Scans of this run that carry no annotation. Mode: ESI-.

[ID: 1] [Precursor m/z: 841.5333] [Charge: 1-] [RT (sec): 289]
#m/z intensité
60.9195 89
131.1557 34
163.9017 34
286.9891 35
702.0353 64
841.5269 100

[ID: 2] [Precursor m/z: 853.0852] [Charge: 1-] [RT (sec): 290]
#m/z intensité
60.7874 18
60.7904 17
86.6689 13
126.2374 13
144.8106 12
145.7625 13
215.5973 52
215.6238 100
585.8011 15
853.0966 58

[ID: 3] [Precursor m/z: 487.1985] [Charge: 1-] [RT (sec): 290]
#m/z intensité
73.0397 21
125.8725 48
126.8803 19
141.8677 5
155.8835 5
157.8626 10
168.8915 6
216.1399 8
259.1068 27
414.1660 100

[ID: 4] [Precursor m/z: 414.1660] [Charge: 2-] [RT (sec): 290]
#m/z intensité
50.8447 1
60.7647 1
96.7895 1
125.8724 20
126.8803 50
157.8625 2
160.8415 10
215.7887 10
288.2924 2
414.1658 100

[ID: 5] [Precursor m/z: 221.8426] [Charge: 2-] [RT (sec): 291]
#m/z intensité
154.9919 1
162.8386 21
176.8370 2
186.8728 1
202.8866 1
203.8315 1
204.8841 1
215.7758 4
219.8451 1
221.8425 100

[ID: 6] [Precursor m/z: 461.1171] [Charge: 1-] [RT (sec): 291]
#m/z intensité
89.0418 86
281.0160 25
282.9976 6
339.0047 20
355.0337 5
371.0674 100
420.9904 9
440.9956 15
445.0882 11
461.1172 7

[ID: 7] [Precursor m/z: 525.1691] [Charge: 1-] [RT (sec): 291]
#m/z intensité
125.8722 15
127.8691 33
128.8773 13
157.8797 7
159.8595 7
414.1666 42
416.1636 100
487.1948 6
489.1880 9
500.9483 4

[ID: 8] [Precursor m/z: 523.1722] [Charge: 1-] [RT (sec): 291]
#m/z intensité
125.8724 41
126.8804 11
155.8835 8
157.8630 8
168.8910 8
218.1278 5
218.1536 13
350.0733 3
414.1659 100
487.1971 13

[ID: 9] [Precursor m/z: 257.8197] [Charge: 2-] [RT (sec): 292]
#m/z intensité
203.8314 1
218.1405 2
219.8454 46
221.8424 100
257.8183 2

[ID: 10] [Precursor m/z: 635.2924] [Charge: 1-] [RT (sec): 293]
#m/z intensité
78.9581 26
215.8147 12
215.8417 8
224.2290 2
267.1170 4
301.7058 4
347.0832 2
367.1683 24
633.4101 2
635.2922 100

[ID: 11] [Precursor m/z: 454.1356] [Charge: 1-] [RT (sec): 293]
#m/z intensité
125.8724 43
126.8803 18
141.8675 3
155.8833 4
157.8626 12
168.8913 6
219.1232 5
255.2344 1
381.1064 100
454.1375 3

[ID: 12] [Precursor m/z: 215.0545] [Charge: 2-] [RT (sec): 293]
#m/z intensité
125.8725 100
126.8807 5
128.9954 5
153.1281 5
157.8624 25
166.9925 16
182.8593 23
194.9877 28
195.0070 6
219.1236 8

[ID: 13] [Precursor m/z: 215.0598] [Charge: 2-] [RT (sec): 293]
#m/z intensité
125.8724 100
126.8799 8
128.9949 7
157.8626 27
166.9922 12
182.8591 17
194.9872 23
195.0066 6
197.1179 6
219.1274 10

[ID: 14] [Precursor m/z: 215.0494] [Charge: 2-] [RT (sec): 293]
#m/z intensité
125.8724 100
126.8804 8
128.9951 9
157.8625 32
166.9924 18
182.8590 19
194.9879 32
195.0072 6
197.1181 5
219.1166 11

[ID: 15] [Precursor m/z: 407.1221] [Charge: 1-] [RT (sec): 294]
#m/z intensité
125.8725 23
126.8803 58
128.8776 1
157.8625 4
216.1715 3
216.2052 1
281.2493 2
347.0009 1
367.0201 1
407.1221 100

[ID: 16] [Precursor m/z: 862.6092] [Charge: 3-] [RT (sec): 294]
#m/z intensité
217.5092 77
217.5359 100
1581.0137 37

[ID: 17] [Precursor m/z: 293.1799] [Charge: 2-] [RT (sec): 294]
#m/z intensité
60.9225 2
96.9592 50
164.8362 1
193.1589 1
244.9831 1
252.9881 3
264.9862 1
272.9987 3
293.1798 100
301.7030 2

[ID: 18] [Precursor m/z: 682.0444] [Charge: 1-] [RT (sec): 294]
#m/z intensité
92.9953 6
143.0103 19
213.0143 37
219.0898 17
229.0100 5
239.0131 5
275.7417 5
453.0331 100
650.0513 9
682.0422 52

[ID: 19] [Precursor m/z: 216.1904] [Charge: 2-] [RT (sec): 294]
#m/z intensité
61.9873 3
125.8724 100
126.8806 8
145.0262 5
156.8947 2
157.8624 27
170.8705 3
172.9928 13
197.0028 3
219.0846 6

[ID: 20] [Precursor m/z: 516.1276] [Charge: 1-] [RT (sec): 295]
#m/z intensité
125.8725 37
126.8805 12
141.8672 6
155.8831 9
157.8624 9
160.8418 4
162.8386 5
168.8908 6
407.1220 100
480.1519 14

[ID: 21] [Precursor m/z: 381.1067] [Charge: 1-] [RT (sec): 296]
#m/z intensité
96.9591 5
125.8724 18
126.8803 60
154.0530 3
157.8625 3
208.0757 4
240.0666 4
340.9878 4
360.9999 4
381.1014 100

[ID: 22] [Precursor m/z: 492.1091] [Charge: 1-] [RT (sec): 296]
#m/z intensité
125.8727 21
127.8695 43
129.8665 20
162.8385 29
220.8530 87
375.1576 23
381.1047 50
383.1037 100
419.1597 30
456.1321 66

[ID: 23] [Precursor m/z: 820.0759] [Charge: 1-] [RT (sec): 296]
#m/z intensité
60.9194 30
102.0052 15
275.7955 16
451.7643 15
484.5713 15
507.4529 15
701.5604 29
820.0754 100

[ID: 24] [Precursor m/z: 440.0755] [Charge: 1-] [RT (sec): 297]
#m/z intensité
125.8725 1
126.8801 1
160.8416 100
196.8859 1
405.1064 4
440.0755 40

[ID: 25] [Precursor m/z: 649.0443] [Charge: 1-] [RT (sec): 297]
#m/z intensité
60.9217 3
60.9256 2
60.9287 2
213.0147 3
347.0121 2
435.0227 21
498.1070 2
521.0178 2
629.0396 3
649.0458 100

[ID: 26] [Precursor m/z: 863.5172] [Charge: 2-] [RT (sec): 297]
#m/z intensité
169.5001 25
218.1863 100
435.0186 79
580.0516 39
592.7073 25
629.0397 32
650.0526 43

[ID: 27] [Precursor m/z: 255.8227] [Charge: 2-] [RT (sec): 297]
#m/z intensité
201.8344 1
215.6035 3
217.8491 2
219.8454 100
255.8217 2

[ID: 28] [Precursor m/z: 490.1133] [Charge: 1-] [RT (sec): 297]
#m/z intensité
125.8723 27
127.8695 40
128.8778 20
160.8421 14
162.8390 10
180.9360 12
373.1613 23
381.1063 80
416.1643 18
417.1656 100

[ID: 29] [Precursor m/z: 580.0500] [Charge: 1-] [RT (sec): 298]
#m/z intensité
219.0194 3
367.0339 7
491.0479 2
540.0317 1
559.0363 2
560.0429 2
580.0502 100

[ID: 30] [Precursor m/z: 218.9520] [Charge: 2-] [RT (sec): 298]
#m/z intensité
129.8663 9
160.8416 100
170.9874 13
174.9895 33
175.0368 9
178.9916 15
190.9916 10
198.9819 15
199.0005 26
201.8344 12

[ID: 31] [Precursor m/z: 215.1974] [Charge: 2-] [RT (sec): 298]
#m/z intensité
116.9952 4
125.8725 100
126.8807 6
128.9950 5
157.8625 29
159.0421 4
166.9922 10
182.8596 14
194.9876 19
219.1230 7

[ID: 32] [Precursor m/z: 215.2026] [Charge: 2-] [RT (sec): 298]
#m/z intensité
125.8725 100
126.8799 6
128.9952 4
157.8626 29
166.9921 8
170.8708 3
182.8599 13
194.9871 15
195.0065 3
197.1181 4

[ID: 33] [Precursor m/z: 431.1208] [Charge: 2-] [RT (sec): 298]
#m/z intensité
60.7381 7
143.0498 6
171.0555 6
173.0579 48
199.0375 67
215.9895 31
231.0750 100
390.9928 11
411.0005 20
431.1172 21

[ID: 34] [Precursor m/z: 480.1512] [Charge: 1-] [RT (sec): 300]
#m/z intensité
78.9579 6
125.8725 32
126.8802 14
140.0116 4
155.8832 3
157.8622 6
168.8911 4
196.0380 11
283.2647 100
407.1221 62

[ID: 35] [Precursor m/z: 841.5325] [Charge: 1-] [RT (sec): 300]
#m/z intensité
60.9277 22
120.1402 7
215.0515 18
215.0760 100
283.2441 13
327.2342 22
386.9861 9
841.5291 31

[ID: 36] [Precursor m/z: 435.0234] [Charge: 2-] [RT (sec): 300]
#m/z intensité
60.9248 2
128.8774 1
169.5663 1
301.6601 2
306.9983 1
327.0051 2
347.0105 2
374.9860 1
415.0140 2
435.0232 100

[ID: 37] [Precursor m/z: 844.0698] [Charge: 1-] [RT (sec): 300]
#m/z intensité
60.9193 100
60.9224 45
61.9106 39
134.1481 44
491.4424 47
649.7385 56
649.8638 45
702.3371 68

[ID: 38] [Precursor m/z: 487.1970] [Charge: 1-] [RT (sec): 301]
#m/z intensité
73.0397 10
125.8725 49
126.8803 18
141.8675 2
155.8836 5
157.8626 9
168.8914 5
216.1364 7
259.1066 14
414.1661 100

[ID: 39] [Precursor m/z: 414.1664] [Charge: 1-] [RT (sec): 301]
#m/z intensité
125.8725 23
126.8803 59
157.8629 4
160.8417 2
196.8871 1
219.0002 2
288.2943 2
327.0066 1
414.1661 100

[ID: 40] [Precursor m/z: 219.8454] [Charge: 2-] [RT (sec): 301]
#m/z intensité
129.8665 2
159.8941 1
160.8416 13
161.8568 1
166.8656 1
184.8759 1
201.8347 3
201.8789 1
202.8875 2
219.8455 100

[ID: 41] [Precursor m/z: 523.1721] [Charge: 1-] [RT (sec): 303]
#m/z intensité
125.8724 39
126.8803 13
155.8837 7
157.8625 9
168.8911 5
218.9585 8
301.6974 2
414.1659 100
487.1931 13

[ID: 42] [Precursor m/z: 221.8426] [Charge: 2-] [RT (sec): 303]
#m/z intensité
162.8386 14
176.8362 2
186.8736 1
200.9969 1
202.8862 1
203.8317 3
203.8764 1
204.8835 1
219.1236 1
221.8425 100

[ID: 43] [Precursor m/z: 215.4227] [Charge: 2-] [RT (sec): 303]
#m/z intensité
122.8934 3
125.8725 100
126.8803 8
157.8625 25
166.9923 5
170.8707 4
182.8592 5
194.9878 8
197.1188 2
219.1238 4

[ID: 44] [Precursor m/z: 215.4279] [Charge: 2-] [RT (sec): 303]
#m/z intensité
60.9238 3
125.8725 100
126.8803 8
128.9953 3
157.8626 26
166.9925 7
170.8707 3
182.8603 5
194.9876 8
197.1182 2

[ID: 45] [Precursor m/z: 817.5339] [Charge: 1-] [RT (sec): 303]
#m/z intensité
60.9179 17
60.9209 33
85.8946 17
118.1423 20
278.3154 16
280.8999 17
303.2331 100
457.6929 19
639.0243 18
817.5290 77

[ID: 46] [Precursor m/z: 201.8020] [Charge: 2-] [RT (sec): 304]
#m/z intensité
61.9874 2
141.8680 2
159.8784 1
159.8930 7
164.8357 100
166.8328 32
201.8020 84
219.8449 4

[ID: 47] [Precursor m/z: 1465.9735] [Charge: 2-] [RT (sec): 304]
#m/z intensité
144.2828 63
191.1652 82
217.0187 71
286.8574 78
701.3643 100
1476.6099 100

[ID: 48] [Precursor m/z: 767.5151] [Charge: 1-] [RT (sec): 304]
#m/z intensité
63.0878 8
219.0191 43
229.7729 9
253.2174 100
536.5732 11
767.5145 50

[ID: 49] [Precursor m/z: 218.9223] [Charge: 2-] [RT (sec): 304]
#m/z intensité
128.8701 12
129.8664 30
160.8416 100
170.9872 21
174.9895 49
178.9927 32
190.9916 18
198.9810 24
198.9999 37
201.8345 18

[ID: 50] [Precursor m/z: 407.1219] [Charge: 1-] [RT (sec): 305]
#m/z intensité
60.9226 2
125.8724 23
126.8803 58
157.8631 4
164.8354 1
196.8861 1
281.2502 2
347.0034 1
367.0164 1
407.1221 100

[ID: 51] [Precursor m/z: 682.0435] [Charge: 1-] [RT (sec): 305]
#m/z intensité
143.0111 14
213.0145 33
229.0096 5
310.7073 4
350.7249 4
367.0402 5
383.0315 6
453.0338 100
650.0511 6
682.0430 45

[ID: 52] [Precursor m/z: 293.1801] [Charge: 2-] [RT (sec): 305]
#m/z intensité
60.9232 1
96.9592 53
103.9193 1
217.5024 3
217.5366 1
242.9857 1
244.9832 1
252.9889 3
272.9968 4
293.1797 100

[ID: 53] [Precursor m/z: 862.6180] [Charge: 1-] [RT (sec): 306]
#m/z intensité
121.1271 20
121.9556 25
189.0257 21
195.8160 23
213.0142 58
219.0949 100
236.1518 23
520.8768 23
528.4949 24
650.9270 22

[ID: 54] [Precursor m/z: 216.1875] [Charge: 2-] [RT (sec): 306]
#m/z intensité
61.9873 3
80.9156 2
125.8724 100
126.8806 8
145.0261 5
157.8625 29
170.8711 4
172.9925 12
197.0027 2
219.0757 4

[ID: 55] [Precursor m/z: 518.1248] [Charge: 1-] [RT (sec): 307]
#m/z intensité
125.8725 16
126.8799 7
127.8698 25
128.8773 11
157.8800 7
159.8597 7
162.8387 34
407.1219 44
409.1192 100
482.1491 9

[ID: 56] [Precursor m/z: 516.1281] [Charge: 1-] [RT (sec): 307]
#m/z intensité
60.9226 6
60.9255 7
125.8725 44
126.8801 15
155.8833 7
157.8624 10
160.8420 26
168.8917 5
407.1218 100
480.1492 10

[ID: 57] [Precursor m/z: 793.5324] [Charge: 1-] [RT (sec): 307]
#m/z intensité
85.9937 5
93.9383 5
145.8101 6
279.2333 100
281.2487 7
298.1689 6
638.1743 5
702.7495 8
793.5391 44

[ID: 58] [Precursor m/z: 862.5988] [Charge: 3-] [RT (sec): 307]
#m/z intensité
702.4822 100

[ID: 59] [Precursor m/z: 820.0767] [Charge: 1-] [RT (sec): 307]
#m/z intensité
60.9186 31
247.7509 18
702.5717 19
820.0771 100

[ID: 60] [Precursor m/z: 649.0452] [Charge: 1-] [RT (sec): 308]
#m/z intensité
213.0154 4
218.1626 3
218.1883 5
347.0130 3
367.0165 2
387.0187 1
435.0228 20
580.0443 3
629.0450 3
649.0463 100

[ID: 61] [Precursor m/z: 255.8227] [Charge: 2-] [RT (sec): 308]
#m/z intensité
112.9846 1
201.8350 2
217.8493 2
219.8456 100
255.8228 2

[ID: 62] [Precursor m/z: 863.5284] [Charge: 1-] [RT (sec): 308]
#m/z intensité
65.9167 31
77.9587 31
213.0144 100
435.0185 34

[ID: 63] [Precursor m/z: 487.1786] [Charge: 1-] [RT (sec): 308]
#m/z intensité
73.0397 36
85.0396 4
125.8725 51
126.8802 24
155.8826 6
157.8621 12
168.8913 8
259.1068 49
414.1658 100
487.1839 32

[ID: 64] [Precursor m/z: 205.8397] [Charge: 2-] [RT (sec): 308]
#m/z intensité
123.8772 2
125.8724 100
157.8625 25
160.8416 27
161.8494 28
162.9827 2
205.8394 4
219.3663 1

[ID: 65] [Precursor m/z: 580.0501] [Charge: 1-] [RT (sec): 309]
#m/z intensité
162.8400 1
198.1078 1
215.9925 8
355.9433 1
367.0355 9
491.0451 2
540.0408 1
559.0336 2
560.0461 2
580.0500 100

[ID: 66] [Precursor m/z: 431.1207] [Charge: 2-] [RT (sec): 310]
#m/z intensité
143.0492 7
162.8394 13
173.0578 44
199.0374 64
219.1282 12
231.0083 6
231.0750 100
390.9954 7
411.0051 16
431.1176 21

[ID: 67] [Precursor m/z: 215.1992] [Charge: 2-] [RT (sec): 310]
#m/z intensité
122.8932 3
125.8724 100
126.8806 7
157.8624 27
166.9919 7
170.8708 4
182.8595 6
194.9872 10
195.0070 2
219.1229 4

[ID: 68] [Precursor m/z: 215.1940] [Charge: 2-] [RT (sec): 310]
#m/z intensité
122.8935 4
125.8724 100
126.8804 7
128.9951 3
157.8624 25
159.0424 4
166.9922 8
170.8705 4
182.8600 5
194.9875 14

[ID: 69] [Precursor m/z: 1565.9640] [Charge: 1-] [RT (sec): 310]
#m/z intensité
159.7635 30
186.5886 32
190.6308 29
288.7054 34
301.7094 100
302.8044 29
531.4069 32
710.3284 74

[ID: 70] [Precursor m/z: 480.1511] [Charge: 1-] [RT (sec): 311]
#m/z intensité
60.9264 7
125.8725 49
126.8803 21
157.8627 11
168.8916 6
215.0493 7
215.0749 41
283.2649 37
407.0603 5
407.1221 100

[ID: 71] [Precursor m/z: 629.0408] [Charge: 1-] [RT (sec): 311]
#m/z intensité
187.1963 2
188.1277 2
219.1114 6
305.9353 2
344.2038 2
386.8354 2
416.0307 2
418.4839 2
609.0317 2
629.0399 100

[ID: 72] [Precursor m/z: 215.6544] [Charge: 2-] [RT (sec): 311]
#m/z intensité
61.9873 2
122.8933 2
125.8725 100
126.8804 9
128.9952 2
157.8626 29
166.9921 4
170.8700 4
194.9882 4
219.1183 4

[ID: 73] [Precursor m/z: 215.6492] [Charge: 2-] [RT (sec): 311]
#m/z intensité
60.9240 2
122.8934 2
125.8725 100
126.8803 8
157.8626 29
166.9925 4
170.8706 4
182.8598 2
194.9875 6
195.0063 2

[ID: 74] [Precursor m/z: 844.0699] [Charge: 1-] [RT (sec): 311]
#m/z intensité
60.9172 39
60.9204 100
115.2411 27
215.3869 30
219.5965 35
301.6535 57

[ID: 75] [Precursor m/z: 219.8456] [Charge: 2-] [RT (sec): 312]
#m/z intensité
129.8667 2
159.8936 1
160.8416 11
184.8764 1
201.8346 2
201.8801 1
202.8864 2
219.8456 100

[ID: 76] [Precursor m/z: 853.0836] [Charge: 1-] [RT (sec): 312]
#m/z intensité
100.9660 15
167.9118 14
205.8523 14
215.7724 56
215.7987 100
348.4089 14
853.0855 68

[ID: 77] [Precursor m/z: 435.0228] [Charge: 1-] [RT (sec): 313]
#m/z intensité
128.8772 1
215.9516 7
327.0063 3
347.0117 3
354.9830 1
367.0172 1
374.9884 1
395.0027 1
415.0218 3
435.0233 100

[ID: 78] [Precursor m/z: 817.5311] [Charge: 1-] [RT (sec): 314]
#m/z intensité
60.9246 26
130.0883 11
203.8374 11
303.2338 97
701.6611 22
817.5330 100

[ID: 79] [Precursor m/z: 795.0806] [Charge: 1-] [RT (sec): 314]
#m/z intensité
61.9879 12
130.9986 15
218.9341 35
218.9597 27
279.2324 100
280.2364 69
431.1546 11
795.0743 39

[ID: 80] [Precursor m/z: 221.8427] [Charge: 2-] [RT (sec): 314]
#m/z intensité
154.9922 1
162.8386 16
176.8368 2
184.8758 1
186.8731 1
202.8876 1
203.8315 2
203.8760 1
204.8833 1
221.8425 100

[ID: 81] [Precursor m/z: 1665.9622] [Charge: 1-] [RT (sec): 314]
#m/z intensité
163.4476 9
209.4500 10
216.0180 100
264.7028 11
301.6603 12
355.4987 10
560.5476 11
1636.2017 12

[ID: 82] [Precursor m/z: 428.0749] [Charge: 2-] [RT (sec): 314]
#m/z intensité
60.7360 4
91.5948 2
125.8717 3
127.8695 3
160.8416 100
215.9917 13
216.0179 8
383.2960 3
393.1050 4
428.0753 31

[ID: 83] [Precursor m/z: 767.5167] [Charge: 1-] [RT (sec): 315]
#m/z intensité
209.1120 7
219.0084 12
219.0343 27
253.2175 100
304.1717 10
415.3942 7
767.5125 56

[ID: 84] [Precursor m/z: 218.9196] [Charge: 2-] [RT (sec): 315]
#m/z intensité
129.8665 17
160.8416 100
170.9866 11
174.9897 36
178.9930 17
184.8760 12
198.9816 15
199.0010 19
201.8347 21
201.8792 11

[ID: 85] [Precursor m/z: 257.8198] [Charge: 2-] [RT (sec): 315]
#m/z intensité
203.8320 1
219.8455 47
221.8425 100
257.8203 3

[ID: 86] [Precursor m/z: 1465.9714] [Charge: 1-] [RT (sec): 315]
#m/z intensité
304.1616 55
412.1921 65
701.7188 100
782.7230 64
1191.0846 79

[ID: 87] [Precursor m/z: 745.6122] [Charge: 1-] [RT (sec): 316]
#m/z intensité
60.9200 100
89.0102 35
200.9461 37
201.0554 41
274.1739 39
279.0699 36
446.9207 47
454.4118 40
701.5936 42
701.7094 39

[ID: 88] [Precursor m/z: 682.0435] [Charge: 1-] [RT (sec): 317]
#m/z intensité
71.0596 4
86.0101 4
143.0104 18
193.0076 5
213.0145 35
229.0089 5
453.0336 100
560.3666 5
650.0550 9
682.0429 49

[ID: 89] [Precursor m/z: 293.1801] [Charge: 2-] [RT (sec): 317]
#m/z intensité
60.5742 1
92.9947 1
96.9592 50
103.9188 1
178.9934 1
219.0200 4
244.9844 1
252.9898 3
272.9976 4
293.1798 100

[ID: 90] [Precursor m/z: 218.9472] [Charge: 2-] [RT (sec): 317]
#m/z intensité
129.8664 20
160.8416 100
170.9871 12
174.9897 35
178.9921 17
184.8768 11
198.9813 17
198.9993 15
201.8348 25
202.8871 10

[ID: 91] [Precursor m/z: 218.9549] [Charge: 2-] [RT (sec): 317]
#m/z intensité
129.8667 24
160.8417 100
170.9869 12
174.9897 44
178.9926 17
190.9920 15
198.9812 20
198.9994 20
201.8347 23
215.5833 49

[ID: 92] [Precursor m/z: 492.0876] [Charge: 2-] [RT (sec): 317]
#m/z intensité
60.7922 8
160.8418 5
162.8387 100
184.8766 9
202.8871 9
215.5657 34
215.5918 11
220.8534 40
396.2327 4
456.1320 25

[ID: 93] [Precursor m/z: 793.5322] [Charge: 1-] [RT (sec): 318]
#m/z intensité
60.9196 4
60.9227 7
96.9591 7
205.9340 4
279.2336 100
281.2505 5
317.7207 4
513.2911 6
702.4075 4
793.5314 45

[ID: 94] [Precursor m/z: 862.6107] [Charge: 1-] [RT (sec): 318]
#m/z intensité
60.9239 100
75.9125 43
168.0127 41
213.0143 68
702.2578 79
714.0014 52

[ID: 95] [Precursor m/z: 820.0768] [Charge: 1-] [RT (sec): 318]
#m/z intensité
111.1187 13
123.8633 16
437.6675 16
684.5483 15
820.0712 100

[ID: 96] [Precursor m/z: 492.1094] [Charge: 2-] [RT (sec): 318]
#m/z intensité
60.7709 9
60.7739 12
127.8692 7
160.8416 12
162.8386 100
184.8762 12
202.8421 12
215.7228 68
220.8528 61
456.1349 45

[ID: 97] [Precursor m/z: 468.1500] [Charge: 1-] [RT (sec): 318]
#m/z intensité
125.8725 14
126.8802 7
127.8698 2
141.8679 2
157.8632 4
160.8420 3
162.8386 100
168.8911 3
395.1218 33
433.1205 2

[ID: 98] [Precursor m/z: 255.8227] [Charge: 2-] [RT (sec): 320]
#m/z intensité
201.8351 2
215.6095 3
217.8505 2
219.8455 100
255.8228 1

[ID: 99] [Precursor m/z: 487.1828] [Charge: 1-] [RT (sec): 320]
#m/z intensité
60.9237 5
73.0398 66
85.0398 7
125.8723 20
126.8803 9
173.0582 6
259.1068 100
259.1384 5
414.1658 44
487.1834 62

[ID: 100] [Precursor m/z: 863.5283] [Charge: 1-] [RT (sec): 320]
#m/z intensité
60.9191 53
60.9233 33
60.9304 40
174.1823 30
213.0143 100
259.0904 36
271.9272 33
280.7034 34
682.0513 40
702.5845 67

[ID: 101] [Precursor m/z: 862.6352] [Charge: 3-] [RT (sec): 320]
#m/z intensité
702.5362 100

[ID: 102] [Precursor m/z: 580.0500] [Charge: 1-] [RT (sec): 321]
#m/z intensité
215.9875 8
299.1416 1
367.0355 9
491.0437 1
505.4587 1
559.0369 2
560.0450 2
580.0502 100

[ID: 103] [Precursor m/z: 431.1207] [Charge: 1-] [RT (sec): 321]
#m/z intensité
162.8387 43
163.8387 6
164.8359 14
173.0579 42
199.0375 63
219.1079 6
219.1336 10
231.0751 100
390.9903 10
411.0051 17

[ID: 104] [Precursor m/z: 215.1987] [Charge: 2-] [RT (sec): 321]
#m/z intensité
122.8934 4
125.8725 100
126.8804 8
157.8625 31
166.9923 6
170.8706 4
182.8587 6
194.9873 9
195.0067 2
219.1196 4

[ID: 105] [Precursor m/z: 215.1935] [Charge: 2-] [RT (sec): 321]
#m/z intensité
122.8936 3
125.8724 100
126.8802 7
128.9947 3
157.8625 27
166.9928 5
170.8705 4
182.8590 7
186.8981 3
194.9873 11

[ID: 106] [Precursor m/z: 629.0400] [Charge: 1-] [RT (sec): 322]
#m/z intensité
60.9255 3
146.0552 1
215.0197 2
215.0531 10
215.0874 3
215.1173 1
501.0090 1
609.0302 3
629.0397 100

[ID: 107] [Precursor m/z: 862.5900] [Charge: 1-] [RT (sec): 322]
#m/z intensité
213.0148 84
219.1205 100
219.1653 25
341.3353 27

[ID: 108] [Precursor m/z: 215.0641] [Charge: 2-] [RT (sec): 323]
#m/z intensité
122.8936 5
125.8725 100
126.8806 5
128.9953 3
157.8626 31
159.0422 4
166.9920 8
170.8708 5
182.8593 12
194.9877 15

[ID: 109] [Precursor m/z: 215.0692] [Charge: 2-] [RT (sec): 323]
#m/z intensité
122.8933 3
125.8725 100
126.8804 8
157.8625 30
166.9928 7
170.8706 5
182.8602 8
194.9872 12
215.0698 4
219.1202 5

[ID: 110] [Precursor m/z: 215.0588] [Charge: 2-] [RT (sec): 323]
#m/z intensité
122.8935 4
125.8724 100
126.8802 7
128.9955 5
157.8626 28
159.0423 4
166.9923 9
182.8596 9
194.9878 16
219.1145 6

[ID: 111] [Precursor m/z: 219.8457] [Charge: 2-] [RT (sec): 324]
#m/z intensité
129.8665 2
159.8937 1
160.8415 8
184.8758 1
201.8346 2
201.8800 1
202.8872 2
215.7871 2
219.8455 100

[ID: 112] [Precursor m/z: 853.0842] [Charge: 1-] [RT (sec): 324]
#m/z intensité
60.9236 73
67.0493 24
220.1467 30
283.8963 26
308.8433 28
580.6898 28
702.4410 57
853.0865 100

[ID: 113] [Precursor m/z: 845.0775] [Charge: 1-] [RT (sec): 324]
#m/z intensité
113.0889 7
215.7514 100
345.1213 9
427.0060 8
845.0787 25

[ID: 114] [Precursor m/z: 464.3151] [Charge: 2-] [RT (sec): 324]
#m/z intensité
60.7673 15
78.9581 74
140.0113 45
158.8460 13
160.8414 13
162.8377 11
196.0378 63
215.7422 74
267.2699 49
464.3151 100

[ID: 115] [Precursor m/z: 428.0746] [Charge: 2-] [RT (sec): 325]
#m/z intensité
55.8072 2
60.5835 3
125.8726 2
127.8691 3
136.6582 2
160.8416 100
164.0718 3
218.6975 10
393.1049 3
428.0753 32

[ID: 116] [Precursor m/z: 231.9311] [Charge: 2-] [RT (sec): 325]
#m/z intensité
99.9249 74
100.9327 30
115.9201 49
116.9276 39
127.8695 100
142.9435 31
143.9514 37
175.9415 85
186.9346 39
187.9415 56

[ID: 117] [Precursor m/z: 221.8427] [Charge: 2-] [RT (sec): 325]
#m/z intensité
162.8386 11
176.8365 2
184.8766 1
186.8723 1
202.8868 1
203.8317 3
203.8763 1
204.8831 1
219.8456 1
221.8425 100

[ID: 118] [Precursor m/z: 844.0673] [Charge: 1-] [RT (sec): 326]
#m/z intensité
160.0179 11
215.9379 14
215.9633 100
370.7339 10
377.4301 10
396.4460 11
443.5396 11

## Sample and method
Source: Danio rerio
MS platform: Thermo Q Exactive HF-X Orbitrap
Preparation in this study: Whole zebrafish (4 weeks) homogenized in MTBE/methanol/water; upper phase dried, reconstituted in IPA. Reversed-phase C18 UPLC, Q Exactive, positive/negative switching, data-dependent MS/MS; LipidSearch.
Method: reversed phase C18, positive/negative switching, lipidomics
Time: 4 weeks
Material: muscle
Genotype: tango2 mutant
Sample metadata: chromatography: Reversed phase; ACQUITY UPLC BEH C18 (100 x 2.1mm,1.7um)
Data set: Lipidomics of Tango2 Deficient and Wildtype Zebrafish Muscle Tissue
Accession: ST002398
